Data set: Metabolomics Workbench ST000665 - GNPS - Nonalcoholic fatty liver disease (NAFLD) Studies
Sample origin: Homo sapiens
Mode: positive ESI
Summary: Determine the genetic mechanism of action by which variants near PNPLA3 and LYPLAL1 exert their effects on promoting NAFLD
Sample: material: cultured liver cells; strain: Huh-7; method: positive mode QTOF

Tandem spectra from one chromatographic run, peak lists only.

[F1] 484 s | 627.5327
strong (>30%): 627.5358
medium (5-30%): 339.2883 592.5374
weak (<5%): 340.2912 328.2900 327.2898 271.2404 610.5500 345.2957 393.3016 265.2538 135.1156 625.5753 121.1008 95.0875 205.1958 289.2539 553.5013 625.4926

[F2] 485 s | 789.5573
strong (>30%): 184.0732 195.0357
medium (5-30%): 185.0759
weak (<5%): 789.5488 648.5983 125.0000

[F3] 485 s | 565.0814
strong (>30%): 371.0545
medium (5-30%): 195.0362 329.0078 565.0828 310.9954
weak (<5%): 116.9680 268.9498 353.0447

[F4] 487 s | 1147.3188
strong (>30%): 1147.3262
medium (5-30%): 1112.2856 355.0691 371.1005 429.0861 372.1054 445.1190
weak (<5%): 430.0907 356.0709 446.1115 837.0942 503.1004 341.0190 519.1385 520.1497 281.0506 184.0733 890.2050 838.7106 446.1335 836.6795 578.1194 816.6285 266.9996 295.1034 342.0250 299.0587 577.1238 504.1048 836.5652 835.7000 1143.6130 221.0781 835.6450

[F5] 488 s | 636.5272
strong (>30%): 313.2744 601.5190 339.2893
medium (5-30%): 337.2749 619.5209 289.2527 363.2892 271.2398 517.4766 341.3008 311.2548 618.6292 281.3007
weak (<5%): 261.2179 173.1346 521.4573 245.2338 243.2300 436.4605 59.0638 264.2720 263.2385 339.3173 367.3109 619.5479 603.5232 603.5415 81.0740 205.1945 312.2835 310.3181 537.5455 298.2650

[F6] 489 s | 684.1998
strong (>30%): 684.2021 429.0876
medium (5-30%): 341.0171 355.0690 221.0843
weak (<5%): 281.0516 266.9995 207.0330 400.9845 359.0283 489.0566 147.0651 295.1007 445.1204 475.0037 324.9898 73.0484 651.1471

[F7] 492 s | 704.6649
strong (>30%): 704.6613
medium (5-30%): 59.0634 184.0723
weak (<5%): 631.5229 510.4893 628.6066 185.0736 262.2555 644.4962 305.2352 195.0371 398.3485 605.5768 575.4974 339.2922 702.4361 687.5721 646.6226 644.5535 610.5841 185.0841 116.9670 461.2414 329.2843 326.3865 687.5906

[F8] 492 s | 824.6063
strong (>30%): 683.5959 765.5940
medium (5-30%): 641.6047 184.0745 397.3679
weak (<5%): 806.6895 764.5953 644.6325 640.5931

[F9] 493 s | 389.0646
strong (>30%): 195.0367
medium (5-30%): 116.9686 371.0547 389.0659
weak (<5%): 134.9787 152.9890

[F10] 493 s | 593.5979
strong (>30%): 593.5923 310.3099 309.3257 327.3362
medium (5-30%): 575.5839 591.6922
weak (<5%): 338.3417 282.2795

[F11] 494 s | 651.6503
strong (>30%): 651.6461 59.0633
medium (5-30%): 593.5966 616.5348 341.3043 328.2904 342.3081 327.2883
weak (<5%): 310.3104 634.5427 649.5637 327.3361 309.3252 350.2748 349.2740 275.2359 276.2411 289.2514 364.2914 363.2870 257.2271 290.2538

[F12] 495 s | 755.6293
strong (>30%): 670.5435 696.4917
medium (5-30%): 614.5287 339.2922 578.5164 695.5021 59.0626 753.0397 572.4559 673.5745 522.4616 146.9800 494.5803
weak (<5%): 695.5524 109.0750 237.0814 375.2235 163.0971 572.4819 309.2070
